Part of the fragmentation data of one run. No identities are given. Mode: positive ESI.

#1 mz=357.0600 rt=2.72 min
115.0623 : 7
245.2015 : 20
267.1310 : 18
269.0558 : 48
284.9885 : 9
297.1504 : 10
339.1526 : 91
340.0336 : 100
340.9805 : 10
347.7919 : 8

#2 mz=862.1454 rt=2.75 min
677.7680 : 17
736.8711 : 37
764.6147 : 11
818.4197 : 24
819.7625 : 16
827.2566 : 53
840.1180 : 14
844.0232 : 15
845.1104 : 100
853.7394 : 13

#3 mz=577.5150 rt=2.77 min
265.2929 : 12
479.4396 : 7
533.2106 : 11
543.0975 : 17
559.2162 : 41
560.2985 : 20
561.1059 : 100
565.9846 : 12
568.6797 : 17
571.5524 : 6

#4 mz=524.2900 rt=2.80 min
339.2866 : 32
419.1991 : 2
481.2608 : 2
506.1816 : 100
507.1492 : 15
512.8809 : 4
515.1981 : 5

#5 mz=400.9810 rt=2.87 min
201.1493 : 13
299.1725 : 17
300.2394 : 33
301.1434 : 19
329.1374 : 14
365.3000 : 15
383.2623 : 100
384.2039 : 23
386.0713 : 21
392.0807 : 16

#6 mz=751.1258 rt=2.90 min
490.3779 : 3
566.4724 : 3
653.5829 : 4
707.1674 : 6
716.1420 : 85
732.6368 : 5
733.4766 : 18
734.1275 : 100
735.0104 : 4
738.4632 : 2

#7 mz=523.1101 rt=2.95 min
184.0111 : 8
424.3276 : 4
462.8210 : 3
479.2234 : 4
504.1756 : 16
505.1500 : 100
506.1548 : 24
511.7340 : 5
513.9225 : 13
514.9619 : 6

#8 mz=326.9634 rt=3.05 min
133.0668 : 6
175.0467 : 8
250.9483 : 100
253.1421 : 3
271.1596 : 3
283.2096 : 7
291.1955 : 3
297.0793 : 3
308.1390 : 9
309.1346 : 29

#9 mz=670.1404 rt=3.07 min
485.4813 : 4
555.4108 : 5
571.3947 : 4
583.3135 : 4
634.3724 : 6
651.5022 : 8
652.2655 : 20
653.1826 : 100
654.5540 : 5
660.9215 : 8

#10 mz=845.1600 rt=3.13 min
659.6519 : 81
660.6151 : 57
757.5730 : 32
780.0762 : 19
801.4277 : 33
810.3367 : 33
825.5366 : 23
826.6340 : 90
827.5621 : 100
828.2411 : 62

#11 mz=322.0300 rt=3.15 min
210.0320 : 3
265.0292 : 3
268.9564 : 3
287.0562 : 49
294.0651 : 3
303.2868 : 9
304.1364 : 45
304.9855 : 100
312.7964 : 3
313.6767 : 5

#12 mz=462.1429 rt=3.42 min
444.2112 : 14
445.0912 : 100
445.8665 : 4
453.0511 : 3

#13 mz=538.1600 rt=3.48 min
281.0271 : 8
282.0105 : 5
283.0222 : 12
504.2708 : 3
505.0957 : 38
520.3611 : 17
521.1152 : 100
521.7379 : 6

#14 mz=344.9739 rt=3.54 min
288.2047 : 2
309.1901 : 2
326.3513 : 16
327.1054 : 100
328.3425 : 9
328.9791 : 18
336.3105 : 3

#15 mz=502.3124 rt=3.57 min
361.2500 : 54
366.8750 : 11
415.1788 : 29
459.2971 : 18
467.2058 : 12
484.2332 : 92
485.3654 : 100
493.3994 : 27
496.0315 : 14
502.3086 : 36

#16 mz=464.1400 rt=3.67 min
327.9054 : 10
328.9457 : 8
378.9082 : 8
406.0130 : 5
415.7758 : 6
420.4272 : 5
428.3587 : 4
446.1101 : 66
447.1019 : 100
455.0648 : 13

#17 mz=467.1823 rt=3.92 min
383.0098 : 10
407.0560 : 9
423.0359 : 9
431.1044 : 16
437.3182 : 10
448.4212 : 9
449.1929 : 100
450.1503 : 19
459.3976 : 10
460.8140 : 23

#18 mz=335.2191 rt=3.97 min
148.9971 : 12
205.1123 : 22
223.0609 : 13
233.1652 : 18
291.0709 : 13
299.0981 : 26
317.1620 : 100
318.1203 : 38
326.0464 : 17
326.7013 : 24

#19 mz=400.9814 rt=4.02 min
299.1086 : 32
300.0940 : 42
301.2070 : 23
329.1459 : 24
341.2725 : 27
371.0768 : 55
383.2019 : 100
384.2724 : 21
386.0101 : 36
392.7554 : 82

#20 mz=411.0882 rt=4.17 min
274.9413 : 25
339.7398 : 8
367.1907 : 20
369.2415 : 27
375.2715 : 12
392.3577 : 12
393.2198 : 100
394.1667 : 27
396.8656 : 10
402.2218 : 18

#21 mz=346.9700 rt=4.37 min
107.9637 : 7
221.1461 : 3
303.1034 : 4
305.0966 : 4
311.2389 : 4
317.1195 : 7
319.2083 : 5
329.0244 : 100
330.0541 : 10
331.0212 : 4

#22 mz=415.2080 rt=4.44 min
119.0520 : 100
126.9692 : 7
133.0109 : 8
277.0650 : 6
295.0820 : 30
327.0266 : 4
397.2176 : 11
398.2303 : 4
406.1971 : 5
406.8354 : 4

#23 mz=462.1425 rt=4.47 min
417.3292 : 3
427.1768 : 2
429.0361 : 2
432.1202 : 3
444.1959 : 23
445.1066 : 100
445.8267 : 2
453.0049 : 4
453.8558 : 3
455.9008 : 2

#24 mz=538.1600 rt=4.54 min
281.0160 : 8
282.0579 : 5
283.0385 : 10
353.1801 : 2
433.3177 : 2
505.1165 : 34
519.5229 : 4
520.2966 : 13
521.1743 : 100

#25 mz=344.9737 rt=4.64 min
108.1138 : 5
302.0208 : 5
317.2502 : 2
327.1802 : 21
328.0824 : 100
329.1446 : 23
330.0170 : 3
336.9339 : 3
338.2415 : 3

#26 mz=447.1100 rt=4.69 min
174.8836 : 3
343.0665 : 4
417.3165 : 6
429.2044 : 17
430.2177 : 12
431.0898 : 100
437.9613 : 4
439.0065 : 3

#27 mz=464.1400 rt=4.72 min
403.0744 : 7
404.1456 : 6
420.3328 : 7
429.2401 : 6
446.1717 : 100
447.1161 : 91
453.0506 : 6
455.0169 : 12
455.8305 : 6
458.3579 : 12

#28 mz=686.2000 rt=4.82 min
341.0116 : 10
342.0041 : 7
343.0340 : 11
355.1248 : 17
357.0817 : 17
429.1459 : 48
430.0839 : 31
431.0610 : 100
668.5179 : 12
669.3359 : 10

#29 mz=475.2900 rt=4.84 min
363.1454 : 12
415.1562 : 4
416.2897 : 5
419.2171 : 100
440.1191 : 3
445.2143 : 8
450.9345 : 3
457.1436 : 30
458.1575 : 26
466.1329 : 5

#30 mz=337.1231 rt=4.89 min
264.9720 : 9
293.1610 : 10
295.2641 : 12
301.2542 : 17
307.1422 : 15
309.2285 : 11
318.2302 : 16
319.1945 : 100
320.2011 : 23
327.9944 : 18

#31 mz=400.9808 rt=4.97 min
300.2167 : 31
301.0880 : 21
341.2320 : 16
371.1245 : 32
382.1910 : 19
383.1963 : 100
384.1960 : 28
385.9664 : 24
391.7323 : 16
392.7746 : 22

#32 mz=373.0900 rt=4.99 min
187.1677 : 6
227.1370 : 3
313.1761 : 6
337.1324 : 3
343.1790 : 3
355.1855 : 34
356.1817 : 36
357.0286 : 100
364.8337 : 2
368.3638 : 2

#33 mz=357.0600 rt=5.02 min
245.1264 : 17
267.1370 : 16
268.0093 : 9
269.0338 : 34
300.1502 : 9
311.1931 : 9
329.2059 : 13
339.1561 : 100
340.1933 : 57
348.3336 : 18

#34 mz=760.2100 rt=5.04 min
183.9915 : 88
281.0851 : 65
283.0547 : 31
429.1004 : 20
431.0682 : 31
503.1971 : 38
504.2511 : 20
505.1838 : 100
606.6422 : 25
742.4174 : 29

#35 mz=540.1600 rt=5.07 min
283.0893 : 12
435.2763 : 5
442.7618 : 6
507.1297 : 26
521.5210 : 5
522.1321 : 87
523.0942 : 100
523.8450 : 10
530.8533 : 6
533.8296 : 5

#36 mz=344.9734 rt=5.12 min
257.8985 : 6
299.1552 : 6
300.2058 : 4
309.1705 : 4
315.0967 : 4
317.8573 : 14
326.1736 : 13
327.1133 : 100
328.1766 : 65
329.0345 : 13

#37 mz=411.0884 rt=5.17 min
296.9392 : 62
316.9302 : 100
317.8413 : 12
350.9005 : 71
368.9863 : 28
369.8496 : 89
381.1144 : 19
387.9443 : 14
392.9960 : 57
393.9464 : 34

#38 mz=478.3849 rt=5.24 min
383.8788 : 8
418.8814 : 10
436.8487 : 100
437.8535 : 18
454.8339 : 16
455.8730 : 4
459.9783 : 4
460.9511 : 4
461.9060 : 30

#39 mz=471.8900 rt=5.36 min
336.9480 : 12
337.9667 : 7
357.0450 : 63
358.0235 : 100
377.8187 : 27
395.8448 : 5
430.9821 : 4
453.2092 : 4
454.2939 : 11
454.9141 : 17

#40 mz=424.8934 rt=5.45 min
158.9294 : 100
310.9495 : 7
330.8661 : 8
383.8414 : 6
389.1353 : 3
395.1684 : 3
406.1306 : 14
407.0734 : 22
407.9346 : 6
415.6965 : 3

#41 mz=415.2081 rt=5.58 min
119.0502 : 100
127.0408 : 9
132.9960 : 6
227.1441 : 3
277.0824 : 6
279.1389 : 4
295.0773 : 30
301.0306 : 4
397.1610 : 15
398.0856 : 9

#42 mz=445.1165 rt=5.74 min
149.0434 : 34
158.9626 : 76
167.0534 : 9
225.0401 : 9
304.8663 : 17
324.9827 : 13
341.0149 : 42
359.0253 : 100
380.8430 : 11
398.8525 : 48

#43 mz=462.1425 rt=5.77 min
119.0846 : 45
268.9188 : 33
274.8787 : 28
291.9361 : 48
292.8880 : 30
362.9057 : 37
401.9752 : 22
402.9595 : 85
404.9392 : 100
444.0217 : 56

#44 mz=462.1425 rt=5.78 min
347.9074 : 6
367.8773 : 34
385.9280 : 6
402.1390 : 7
403.0172 : 6
420.9486 : 20
427.1959 : 9
444.0423 : 43
445.0197 : 100
453.4167 : 8

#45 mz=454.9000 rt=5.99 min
341.0266 : 46
360.8799 : 50
395.3155 : 29
413.9550 : 15
425.2961 : 38
436.4447 : 63
437.3087 : 100
437.9873 : 96
438.8961 : 38
445.5423 : 19

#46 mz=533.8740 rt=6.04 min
489.2322 : 6
492.8790 : 100
499.2617 : 5
503.2814 : 6
510.8461 : 18
515.2894 : 24
516.2418 : 30
517.0930 : 21
524.6074 : 15
525.4717 : 8

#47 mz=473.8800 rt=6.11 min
359.1024 : 25
359.9677 : 45
379.8710 : 76
415.2713 : 39
443.2317 : 28
455.2504 : 93
456.2078 : 65
457.0057 : 100
464.4775 : 28
465.5070 : 13

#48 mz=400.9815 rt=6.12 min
155.8464 : 1
184.0719 : 2
221.1491 : 1
233.1510 : 1
254.1187 : 1
305.7561 : 1
317.2754 : 1
356.6517 : 1
384.9480 : 2
400.9811 : 100

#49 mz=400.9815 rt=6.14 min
286.9701 : 21
300.1859 : 27
301.1513 : 17
329.2009 : 15
359.8944 : 17
365.2223 : 15
371.1974 : 32
382.4074 : 19
383.1950 : 100
384.0873 : 34

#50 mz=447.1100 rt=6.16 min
174.8904 : 8
403.1859 : 8
405.8736 : 18
417.2445 : 11
428.2639 : 8
429.1964 : 44
430.0633 : 15
431.0800 : 100
437.8383 : 9
438.7521 : 8

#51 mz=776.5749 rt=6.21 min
591.4689 : 26
641.1708 : 28
662.3640 : 21
663.0632 : 42
732.2446 : 16
733.3170 : 15
741.0065 : 19
758.2490 : 100
759.3085 : 21
767.6315 : 23

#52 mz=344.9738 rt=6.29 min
250.9016 : 12
285.1650 : 5
299.1479 : 5
309.2324 : 4
315.0046 : 5
326.0607 : 19
327.0889 : 100
328.2042 : 17
329.0712 : 15
335.8839 : 4

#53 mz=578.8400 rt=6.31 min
158.9258 : 84
465.0329 : 42
535.3820 : 33
548.0871 : 21
560.5206 : 66
561.3227 : 100
562.2946 : 36
563.1693 : 25
569.2583 : 19
569.9698 : 45

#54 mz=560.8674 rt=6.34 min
158.8831 : 100
446.9795 : 15
466.9762 : 15
519.9445 : 21
525.3725 : 14
531.2352 : 25
542.4334 : 37
543.2100 : 57
543.9445 : 41
551.6307 : 31

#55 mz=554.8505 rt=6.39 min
440.8993 : 26
460.8773 : 100
478.8207 : 9
494.9663 : 13
519.3278 : 12
525.2650 : 10
536.3427 : 37
537.1953 : 61
538.1891 : 12
546.7046 : 24

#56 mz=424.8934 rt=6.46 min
158.9015 : 100
311.0387 : 5
330.8188 : 10
381.2024 : 3
383.9368 : 6
389.1254 : 5
406.1640 : 17
407.1639 : 45
408.1680 : 5
415.6625 : 7

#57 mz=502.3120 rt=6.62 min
361.2955 : 24
415.2146 : 9
459.2541 : 9
460.7876 : 34
461.8744 : 21
472.2484 : 7
484.1449 : 39
485.2256 : 100
485.9419 : 12
493.9912 : 9

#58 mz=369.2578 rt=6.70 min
165.0841 : 20
195.0879 : 23
209.0999 : 27
241.1958 : 7
247.1808 : 8
255.1333 : 100
299.1690 : 93
323.2042 : 7
327.2292 : 8
351.1865 : 25

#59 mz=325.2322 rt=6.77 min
151.0612 : 2
165.0331 : 6
209.0741 : 9
211.0924 : 36
233.0891 : 4
255.1047 : 100
279.1728 : 6
290.2214 : 2
307.1367 : 11
308.0685 : 4

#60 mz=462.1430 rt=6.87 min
348.0689 : 7
367.9409 : 9
402.2407 : 8
420.8936 : 15
427.1490 : 29
432.2943 : 8
443.5137 : 8
444.2196 : 75
445.1208 : 100
453.0103 : 10

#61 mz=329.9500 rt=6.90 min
215.1367 : 9
229.1420 : 8
253.9982 : 17
284.1265 : 8
288.9152 : 37
295.1276 : 8
301.2263 : 6
311.2514 : 99
312.1508 : 100
313.0717 : 65

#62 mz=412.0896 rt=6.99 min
297.9253 : 16
323.2096 : 20
330.0054 : 22
366.1605 : 13
384.3331 : 13
393.2846 : 12
394.1745 : 100
395.2100 : 85
402.8167 : 15
403.8217 : 16

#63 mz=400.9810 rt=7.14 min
300.1440 : 10
311.3065 : 12
329.1766 : 12
355.2682 : 13
365.2119 : 19
371.1483 : 39
382.2467 : 16
383.1669 : 100
384.0668 : 22
385.9406 : 25

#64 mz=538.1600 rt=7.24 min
281.0008 : 6
282.0583 : 4
283.0120 : 9
477.8268 : 7
496.7982 : 10
505.1022 : 32
519.4910 : 6
520.1781 : 31
521.1106 : 100
521.9323 : 5

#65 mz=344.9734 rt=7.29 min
285.1999 : 5
289.2456 : 3
299.0817 : 4
301.1951 : 3
309.2287 : 6
315.0260 : 3
326.1180 : 12
327.1274 : 100
328.1373 : 18
328.9214 : 9

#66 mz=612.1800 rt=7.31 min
355.0783 : 53
356.0347 : 33
357.0367 : 100
373.1190 : 7
498.1942 : 11
579.1556 : 11
593.6583 : 13
594.3112 : 31
595.1784 : 20
601.0153 : 9

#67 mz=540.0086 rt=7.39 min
479.6978 : 5
495.3485 : 3
498.8850 : 6
504.0499 : 6
505.1747 : 3
507.1223 : 8
522.0058 : 100
523.0950 : 40
523.8945 : 4
530.9039 : 6

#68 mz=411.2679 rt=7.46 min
133.0366 : 10
265.0526 : 21
351.2061 : 9
365.2550 : 37
367.1661 : 18
369.1694 : 17
381.0645 : 11
393.1798 : 100
394.1385 : 32
402.2708 : 25

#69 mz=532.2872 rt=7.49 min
445.2418 : 17
472.3919 : 17
497.3706 : 16
502.3042 : 45
504.2450 : 19
514.2426 : 100
515.2577 : 84
522.5955 : 16
523.4412 : 28
532.2883 : 30

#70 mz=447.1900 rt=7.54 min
119.0129 : 19
120.1197 : 9
174.9370 : 7
387.1473 : 6
401.2906 : 6
403.1645 : 6
417.3016 : 10
429.1590 : 91
430.1666 : 17
431.0740 : 100

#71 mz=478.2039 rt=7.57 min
363.9171 : 8
418.0677 : 10
436.8390 : 67
443.1757 : 17
447.2682 : 9
448.1350 : 24
454.8643 : 15
460.1484 : 100
461.1943 : 82
462.0638 : 16

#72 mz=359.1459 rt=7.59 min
221.0744 : 13
224.0909 : 10
238.0192 : 19
249.0302 : 7
251.1410 : 20
267.1097 : 12
276.9856 : 100
341.1267 : 64
342.1394 : 17
350.2689 : 9

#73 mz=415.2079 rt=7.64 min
91.1291 : 3
119.0298 : 100
126.9711 : 8
133.0033 : 5
227.1186 : 3
277.1274 : 9
279.0550 : 4
295.0506 : 27
397.1753 : 23
398.1376 : 5

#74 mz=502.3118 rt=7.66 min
361.2847 : 51
415.2313 : 17
458.2632 : 14
460.8067 : 26
461.9729 : 12
467.2766 : 14
472.1962 : 19
484.2272 : 94
485.2942 : 100
492.8860 : 27

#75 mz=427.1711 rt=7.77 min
130.9799 : 20
263.0519 : 37
281.0779 : 23
293.1342 : 15
333.1038 : 28
337.1670 : 23
338.1900 : 21
381.1862 : 12
409.1777 : 100
410.1154 : 22

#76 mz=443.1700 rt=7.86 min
119.0460 : 41
133.0092 : 15
158.9220 : 21
279.1702 : 12
293.1282 : 21
309.0917 : 21
383.2362 : 13
413.1868 : 56
425.1693 : 100
426.1128 : 15

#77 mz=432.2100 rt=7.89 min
119.0367 : 88
120.0907 : 44
252.0630 : 23
279.0477 : 40
280.0853 : 58
312.0985 : 28
320.9141 : 68
322.8596 : 50
414.1447 : 100
415.1996 : 68

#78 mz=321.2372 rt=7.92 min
221.1160 : 6
251.1216 : 100
261.1499 : 3
275.2116 : 3
279.0992 : 10
291.2202 : 9
293.1616 : 2
303.1602 : 23
304.0930 : 6

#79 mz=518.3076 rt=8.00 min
431.2472 : 37
442.1418 : 71
443.2877 : 12
472.1746 : 15
477.8860 : 18
483.1620 : 37
488.1480 : 16
500.1407 : 94
501.1881 : 100
509.5799 : 17

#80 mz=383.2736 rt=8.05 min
165.0453 : 29
209.0419 : 26
247.1286 : 12
269.1434 : 100
291.1482 : 2
313.1382 : 48
337.1974 : 6
365.1654 : 5

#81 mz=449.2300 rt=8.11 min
315.0459 : 19
389.2640 : 12
393.0651 : 68
413.2246 : 7
419.1554 : 10
431.2487 : 67
432.1700 : 100
433.0529 : 17
440.1216 : 9
441.1289 : 9

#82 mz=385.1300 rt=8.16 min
165.0196 : 5
166.0211 : 3
208.9995 : 3
210.0267 : 3
220.8926 : 11
269.1083 : 9
270.1032 : 16
302.9696 : 100
314.1410 : 9
367.1668 : 7

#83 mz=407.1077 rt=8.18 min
242.8693 : 5
324.9929 : 100
325.8881 : 4
347.1773 : 3
351.1161 : 4
361.2601 : 5
371.2647 : 7
389.2381 : 46
390.3354 : 8
398.1470 : 5

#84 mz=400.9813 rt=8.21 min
236.9258 : 10
318.9874 : 100
331.1987 : 13
365.2654 : 9
369.0255 : 52
371.2652 : 10
382.1779 : 9
383.1681 : 55
384.0726 : 19
386.0127 : 12

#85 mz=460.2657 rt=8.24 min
377.9959 : 60
379.9724 : 32
397.0976 : 13
414.1857 : 35
415.1923 : 9
418.1619 : 6
418.9421 : 14
442.2162 : 38
443.1562 : 100
451.7875 : 8

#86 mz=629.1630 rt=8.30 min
180.9748 : 3
341.2881 : 5
342.2710 : 5
393.0611 : 34
449.1211 : 12
493.1431 : 4
573.0984 : 100
574.0874 : 5
611.3403 : 4

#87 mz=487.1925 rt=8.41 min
119.0369 : 100
371.2347 : 9
441.2661 : 8
443.1141 : 11
451.2686 : 7
457.1999 : 13
469.1338 : 60
470.2705 : 24
478.0889 : 8
478.9415 : 8

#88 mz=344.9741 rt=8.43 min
241.1250 : 6
285.0806 : 15
289.1667 : 8
299.0775 : 6
309.1842 : 9
317.1248 : 5
326.1664 : 13
327.1310 : 100
328.2513 : 15
329.0282 : 7

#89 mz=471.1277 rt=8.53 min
371.2493 : 24
401.2487 : 19
411.2173 : 20
415.1934 : 11
435.3340 : 11
441.2079 : 62
443.3492 : 11
453.2218 : 100
454.2305 : 20
462.2191 : 15

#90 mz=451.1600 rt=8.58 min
331.1233 : 4
387.1679 : 46
394.0787 : 9
395.0841 : 100
395.9864 : 3
432.3073 : 3
433.1653 : 54
434.2063 : 8
442.4505 : 2

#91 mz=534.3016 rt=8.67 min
473.1689 : 4
488.2989 : 5
489.2702 : 5
492.6988 : 5
499.2511 : 20
515.5667 : 6
516.3267 : 47
517.2558 : 100
524.7231 : 5
525.5160 : 8

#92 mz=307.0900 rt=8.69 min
213.0510 : 13
237.1428 : 21
247.0399 : 12
251.0617 : 56
261.2304 : 20
263.0687 : 19
265.1735 : 15
271.1939 : 14
279.2701 : 28
289.1124 : 100

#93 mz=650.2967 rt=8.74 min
465.4236 : 35
569.2592 : 18
587.4100 : 25
606.3417 : 31
607.2786 : 15
614.1439 : 10
615.2865 : 95
632.3831 : 100
633.3814 : 61
642.4528 : 14

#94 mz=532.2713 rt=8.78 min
413.2397 : 6
441.1835 : 24
453.3343 : 8
459.1414 : 13
471.2556 : 4
497.2526 : 100
504.2422 : 3
514.3368 : 18
515.2585 : 94
522.9515 : 3

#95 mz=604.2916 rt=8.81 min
469.2273 : 8
485.1602 : 10
487.2513 : 5
513.2028 : 54
525.2836 : 6
531.1819 : 17
543.2653 : 6
569.2396 : 100
586.3121 : 10
587.2789 : 55

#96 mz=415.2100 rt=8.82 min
91.0698 : 3
119.0444 : 100
126.9978 : 7
133.0755 : 5
247.0798 : 3
277.0583 : 8
279.0605 : 5
295.0775 : 26
397.1555 : 22
398.1591 : 10

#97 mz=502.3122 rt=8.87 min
361.2811 : 35
415.2485 : 13
429.2294 : 23
442.2671 : 14
456.2814 : 15
467.2370 : 14
472.1689 : 43
484.1416 : 100
485.2988 : 100
493.5004 : 34

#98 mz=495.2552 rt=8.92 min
219.0501 : 4
221.0598 : 29
277.1023 : 7
327.1714 : 5
347.2194 : 6
377.2351 : 8
395.2396 : 100
439.2656 : 7
477.2570 : 95
478.1969 : 8

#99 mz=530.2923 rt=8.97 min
389.2639 : 15
484.1507 : 49
486.2766 : 11
494.3895 : 12
495.2440 : 47
500.3178 : 12
512.2420 : 97
513.2340 : 100
521.0845 : 14
521.9286 : 26

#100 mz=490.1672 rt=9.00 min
119.0249 : 81
133.0136 : 20
396.1406 : 34
413.2416 : 20
427.1505 : 22
431.2299 : 17
444.2369 : 27
455.2799 : 18
472.2083 : 100
473.2122 : 40

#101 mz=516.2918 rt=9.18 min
429.1789 : 21
460.2755 : 21
470.1548 : 13
472.2041 : 11
473.2441 : 16
481.1757 : 39
486.2569 : 25
498.2572 : 96
499.2235 : 100
508.0231 : 16

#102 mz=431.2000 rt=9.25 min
119.0336 : 100
135.0300 : 89
267.1001 : 15
281.1253 : 61
295.0578 : 19
311.1089 : 22
325.1636 : 14
343.1606 : 17
412.2123 : 15
413.1961 : 50

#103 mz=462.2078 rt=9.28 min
311.1310 : 4
402.1364 : 4
406.2049 : 5
416.2506 : 5
418.1858 : 7
427.2197 : 11
431.1776 : 10
444.1766 : 40
445.1578 : 100
453.2229 : 5

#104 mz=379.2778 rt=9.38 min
233.2035 : 5
265.1440 : 100
303.2032 : 16
309.1820 : 65
333.2146 : 16
343.1968 : 6
349.2866 : 10
351.1765 : 5
361.1771 : 33
362.2040 : 13

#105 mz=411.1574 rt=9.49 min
111.0033 : 10
132.9720 : 100
237.0380 : 10
243.0434 : 63
261.0651 : 27
293.1527 : 20
317.0833 : 21
355.1334 : 18
393.2216 : 56
394.2155 : 10

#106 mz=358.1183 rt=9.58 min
149.0029 : 8
194.0626 : 4
246.9794 : 6
269.1707 : 4
277.0746 : 13
294.0652 : 12
295.0752 : 54
312.0748 : 55
340.0967 : 100
341.1367 : 13

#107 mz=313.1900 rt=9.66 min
149.0039 : 10
239.1295 : 5
256.1173 : 4
257.0748 : 18
267.2016 : 4
271.0928 : 4
285.1355 : 4
293.1249 : 4
295.1327 : 100
296.0512 : 5

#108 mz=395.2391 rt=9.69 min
101.0492 : 5
175.0659 : 5
201.0230 : 15
203.0427 : 6
221.0504 : 100
277.1236 : 37
295.1482 : 8
339.1428 : 34
347.1616 : 10
377.1966 : 19

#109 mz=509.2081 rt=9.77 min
300.1655 : 15
381.1203 : 68
411.1824 : 7
424.1968 : 8
453.1627 : 21
463.1576 : 9
474.1745 : 22
490.5147 : 9
491.2710 : 72
492.1820 : 100

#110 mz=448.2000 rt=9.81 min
235.0749 : 9
297.1414 : 7
413.1713 : 17
420.3102 : 7
429.3095 : 11
430.2393 : 79
431.1919 : 100
432.1051 : 11
439.1610 : 11
439.9542 : 10

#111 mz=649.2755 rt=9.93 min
512.2903 : 47
514.2361 : 39
530.2001 : 66
532.2621 : 27
558.1888 : 100
576.1854 : 99
588.2909 : 20
614.2785 : 61
631.3684 : 69
632.3186 : 92

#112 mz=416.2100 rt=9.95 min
91.0742 : 4
119.0666 : 100
120.0602 : 58
127.0048 : 9
133.0131 : 5
277.0727 : 5
278.0883 : 6
280.1133 : 3
295.0894 : 17
296.1047 : 24

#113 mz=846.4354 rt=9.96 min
283.0349 : 10
397.2395 : 14
415.1848 : 100
432.2125 : 78
661.7368 : 39
800.5847 : 9
810.7931 : 12
811.4851 : 9
827.7520 : 18
828.6324 : 20

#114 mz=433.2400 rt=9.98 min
134.9965 : 6
136.0756 : 6
235.0231 : 5
236.0812 : 8
320.8640 : 28
322.8703 : 19
363.2275 : 5
387.2502 : 6
415.1797 : 43
416.1706 : 100

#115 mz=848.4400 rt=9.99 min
434.2728 : 24
649.6359 : 46
663.6892 : 82
747.5804 : 50
785.4532 : 42
813.4570 : 70
829.6091 : 27
830.4998 : 100
831.4474 : 77
848.4387 : 93

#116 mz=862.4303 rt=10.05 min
602.5508 : 18
651.6382 : 17
677.6351 : 100
768.2856 : 20
802.4698 : 28
809.4680 : 17
818.4232 : 28
827.4432 : 77
844.4139 : 72
845.5209 : 65

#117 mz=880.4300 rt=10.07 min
450.2707 : 24
665.3074 : 100
695.6350 : 6
711.3546 : 3
793.4940 : 6
820.5113 : 3
827.5394 : 3
845.4165 : 18
862.4203 : 21
863.4296 : 15

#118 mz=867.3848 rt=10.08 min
437.1796 : 100
453.1649 : 29
585.5696 : 8
607.5881 : 9
682.6761 : 6
805.4973 : 3
807.3768 : 3
823.5481 : 3
849.4707 : 18
850.4838 : 11

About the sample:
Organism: Homo sapiens
Acquired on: LTQ Orbitrap Velos
Preparation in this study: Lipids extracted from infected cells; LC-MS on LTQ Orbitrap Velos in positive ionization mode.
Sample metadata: treatment: icSARS-CoV infection; strain: 2B4; material: cells; method: lipidomics, positive ionization, LTQ Orbitrap Velos; time: 24 h post-infection; dose: MOI 5
Project: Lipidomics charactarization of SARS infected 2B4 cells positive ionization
